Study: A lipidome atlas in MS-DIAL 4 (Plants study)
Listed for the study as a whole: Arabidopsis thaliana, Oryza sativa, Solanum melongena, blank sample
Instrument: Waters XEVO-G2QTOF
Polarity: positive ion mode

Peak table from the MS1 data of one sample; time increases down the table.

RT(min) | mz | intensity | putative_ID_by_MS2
2.17 | 628.2533 | 5.6e3 |
2.22 | 280.2635 | 4.4e3 |
2.29 | 355.2832 | 6.8e4 | C21H39O4+
2.29 | 372.3104 | 6.0e4 |
2.29 | 263.2364 | 4.0e4 |
2.29 | 377.2652 | 3.8e4 |
2.29 | 337.2726 | 2.1e4 |
2.29 | 245.2264 | 1.1e4 |
2.29 | 361.2915 | 2.9e3 |
2.33 | 593.2749 | 1.8e4 |
2.35 | 646.4585 | 6.6e3 |
2.35 | 796.5233 | 3.1e3 |
2.35 | 826.5200 | 7.8e3 |
2.35 | 796.5152 | 3.4e3 |
2.37 | 256.2639 | 2.9e4 |
2.42 | 1066.6846 | 6.9e3 |
2.43 | 784.4755 | 7.9e3 |
2.45 | 1153.9990 | 4.1e3 |
2.46 | 778.5095 | 3.1e3 |
2.50 | 282.2789 | 9.8e4 |
2.50 | 331.2841 | 2.5e4 |
2.50 | 313.2741 | 9.1e3 |
2.50 | 353.2661 | 9.0e3 |
2.50 | 563.5508 | 6.9e3 |
2.53 | 748.4768 | 5.6e3 |
2.55 | 583.4137 | 6.1e4 |
2.55 | 565.4030 | 2.2e4 |
2.55 | 181.1233 | 7.5e3 |
2.58 | 601.4230 | 2.9e5 | C40H57O4+
2.58 | 600.4165 | 1.3e5 |
2.58 | 828.5381 | 7.7e3 |
2.58 | 599.4102 | 6.2e3 |
2.58 | 636.4240 | 5.3e3 |
2.58 | 820.5418 | 4.9e3 |
2.61 | 820.5503 | 5.9e3 |
2.64 | 786.4889 | 1.2e4 |
2.67 | 607.2919 | 1.2e4 |
2.67 | 282.2221 | 6.4e3 |
2.69 | 796.5214 | 1.2e4 |
2.69 | 780.5248 | 1.2e4 |
2.69 | 745.4868 | 7.9e3 |
2.69 | 778.5090 | 7.0e3 |
2.69 | 785.4773 | 6.5e3 |
2.69 | 801.4758 | 3.1e3 |
2.72 | 601.4243 | 4.9e5 | C40H57O4+
2.72 | 1007.8017 | 3.2e3 |
2.74 | 228.1966 | 1.1e4 |
2.74 | 804.5395 | 6.0e3 |
2.74 | 986.6050 | 4.5e3 |
2.75 | 810.5281 | 3.5e3 |
2.75 | 400.3431 | 3.4e3 |
2.75 | 383.3165 | 3.3e3 |
2.75 | 842.5483 | 2.9e3 |
2.77 | 599.4095 | 5.7e3 |
2.80 | 800.5055 | 5.8e3 |
2.80 | 785.4841 | 3.6e3 |
2.81 | 762.4908 | 2.2e4 |
2.81 | 822.5654 | 5.9e3 |
2.81 | 1168.9720 | 3.1e3 |
2.85 | 311.2376 | 3.4e3 |
2.87 | 848.5800 | 2.2e4 |
2.87 | 433.7970 | 4.1e3 |
2.89 | 284.2954 | 4.6e4 |
2.91 | 806.5327 | 2.4e4 |
2.94 | 812.5393 | 3.8e3 |
2.94 | 796.5442 | 3.5e3 |
2.96 | 1066.2282 | 6.7e3 |
2.96 | 777.5067 | 6.3e3 |
2.96 | 310.3111 | 5.0e3 |
2.96 | 1072.5811 | 4.6e3 |
2.96 | 1072.9007 | 4.2e3 |
3.00 | 824.5544 | 9.8e3 |
3.00 | 359.3147 | 7.9e3 |
3.00 | 828.4912 | 5.1e3 |
3.00 | 773.5188 | 4.6e3 |
3.00 | 825.5432 | 3.4e3 |
3.00 | 814.5187 | 3.0e3 |
3.00 | 381.2950 | 3.0e3 |
3.04 | 402.3580 | 1.3e4 |
3.04 | 434.8051 | 4.9e3 |
3.04 | 341.3410 | 3.6e3 |
3.07 | 850.5937 | 2.7e4 |
3.10 | 585.4276 | 3.5e4 |
3.10 | 808.5489 | 3.4e4 |
3.10 | 421.7802 | 3.7e3 |
3.10 | 413.7807 | 3.4e3 |
3.10 | 599.4102 | 3.1e3 |
3.13 | 424.7904 | 3.6e3 |
3.13 | 788.5423 | 3.3e3 |
3.17 | 391.2836 | 6.6e5 |
3.17 | 149.0241 | 5.6e4 |
3.17 | 279.1596 | 3.8e4 |
3.17 | 167.0344 | 3.0e4 |
3.17 | 449.3375 | 1.3e4 |
3.17 | 261.1488 | 9.0e3 |
3.17 | 209.0817 | 7.9e3 |
3.17 | 436.3402 | 5.6e3 |
3.17 | 804.5397 | 4.5e3 |
3.20 | 826.5930 | 2.8e4 |
3.20 | 592.4573 | 2.4e4 |
3.20 | 371.3154 | 5.6e3 |
3.20 | 798.5683 | 4.0e3 |
3.23 | 408.7688 | 3.4e3 |
3.26 | 784.5470 | 9.4e4 |
3.26 | 737.4970 | 1.6e4 |
3.26 | 872.5288 | 6.9e3 |
3.26 | 790.5573 | 3.1e3 |
3.29 | 806.5284 | 1.0e4 |
3.33 | 750.5053 | 1.3e5 | PC 34:6, C42H72NO8P [M+H]+
3.33 | 850.5925 | 1.7e4 |
3.33 | 425.7979 | 5.8e3 |
3.37 | 338.3405 | 1.2e5 |
3.37 | 738.5055 | 5.1e4 | C41H72NO8P [M+H]+
3.37 | 761.4933 | 1.3e4 |
3.37 | 755.5329 | 6.9e3 |
3.37 | 778.5208 | 6.6e3 |
3.40 | 404.7750 | 3.5e3 |
3.44 | 858.5367 | 6.1e4 |
3.44 | 595.4743 | 4.6e4 |
3.44 | 953.5627 | 3.5e4 |
3.47 | 928.5966 | 5.5e4 |
3.47 | 413.7997 | 3.4e3 |
3.51 | 551.4223 | 9.4e5 |
3.51 | 568.4257 | 1.2e5 |
3.51 | 569.4317 | 1.1e5 |
3.51 | 752.5198 | 6.4e4 |
3.51 | 724.4901 | 3.4e4 |
3.51 | 613.4222 | 2.7e4 |
3.51 | 567.4181 | 1.4e4 |
3.55 | 764.5289 | 3.8e6 |
3.55 | 587.4577 | 1.8e4 |
3.55 | 748.5040 | 1.7e4 |
3.55 | 335.2575 | 1.2e4 |
3.58 | 760.5101 | 3.1e5 |
3.58 | 956.6168 | 1.7e5 |
3.58 | 1507.0063 | 4.0e4 |
3.58 | 851.5446 | 2.0e4 |
3.58 | 806.5545 | 1.3e4 |
3.58 | 1597.0278 | 4.9e3 |
3.62 | 778.5356 | 1.7e6 | PC 36:6, C44H76NO8P [M+H]+
3.62 | 571.4705 | 4.7e4 |
3.66 | 728.5190 | 7.2e4 | PC 32:3, C40H74NO8P [M+H]+
3.66 | 573.4859 | 5.0e4 |
3.66 | 930.6118 | 4.8e4 |
3.66 | 740.5234 | 2.9e4 |
3.66 | 1524.0299 | 9.9e3 |
3.66 | 1490.9995 | 5.5e3 |
3.69 | 762.5257 | 2.8e5 | PG 34:3, C40H73O10P [M+NH4]+
3.69 | 754.5358 | 1.4e5 |
3.69 | 726.5048 | 9.3e4 | PC 32:4, C40H72NO8P [M+H]+
3.69 | 746.5029 | 2.6e4 |
3.69 | 790.5472 | 4.9e3 |
3.73 | 767.5468 | 3.6e5 |
3.73 | 956.6272 | 2.3e5 |
3.73 | 551.4224 | 1.0e5 |
3.73 | 837.5550 | 4.2e4 |
3.73 | 807.5678 | 2.7e4 |
3.73 | 569.4300 | 2.1e4 |
3.73 | 700.4886 | 1.9e4 |
3.73 | 1517.0548 | 1.3e4 |
3.73 | 750.5227 | 4.2e3 |
3.73 | 1475.0136 | 4.0e3 |
3.73 | 848.5701 | 3.9e3 |
3.73 | 1511.0403 | 3.4e3 |
3.77 | 780.5520 | 3.4e6 | PC 36:5, C44H78NO8P [M+H]+
3.77 | 1525.0369 | 5.5e4 |
3.77 | 742.5388 | 4.3e4 |
3.77 | 853.5610 | 3.7e4 |
3.77 | 836.5417 | 2.6e4 |
3.77 | 1529.0643 | 2.6e4 |
3.77 | 835.5301 | 2.4e4 |
3.77 | 838.5976 | 1.0e4 |
3.77 | 712.4915 | 6.5e3 |
3.77 | 1463.0137 | 6.1e3 |
3.80 | 792.5604 | 3.0e6 |
3.80 | 1568.0878 | 2.6e5 |
3.80 | 775.5347 | 2.1e4 |
3.84 | 739.5093 | 1.9e5 |
3.84 | 702.5050 | 6.9e4 |
3.84 | 747.5141 | 3.9e4 |
3.84 | 575.5012 | 3.2e4 |
3.84 | 1478.0306 | 2.1e4 |
3.84 | 1465.0252 | 1.0e4 |
3.84 | 335.2571 | 9.0e3 |
3.84 | 427.3764 | 8.6e3 |
3.84 | 1487.0210 | 7.0e3 |
3.84 | 1519.0523 | 5.9e3 |
3.84 | 749.5215 | 5.2e3 |
3.88 | 728.5209 | 4.5e4 |
3.88 | 730.5322 | 2.1e4 |
3.88 | 429.3716 | 2.0e4 |
3.88 | 1449.9991 | 5.4e3 |
3.91 | 932.6286 | 6.4e5 |
3.91 | 1477.0458 | 2.7e4 |
3.91 | 1467.0340 | 1.3e4 |
3.91 | 850.5868 | 2.9e3 |
3.95 | 756.5522 | 3.3e6 | PC 34:3, C42H78NO8P [M+H]+
3.95 | 768.5592 | 1.8e5 |
3.95 | 1512.0961 | 1.3e5 |
3.95 | 716.5653 | 8.2e4 |
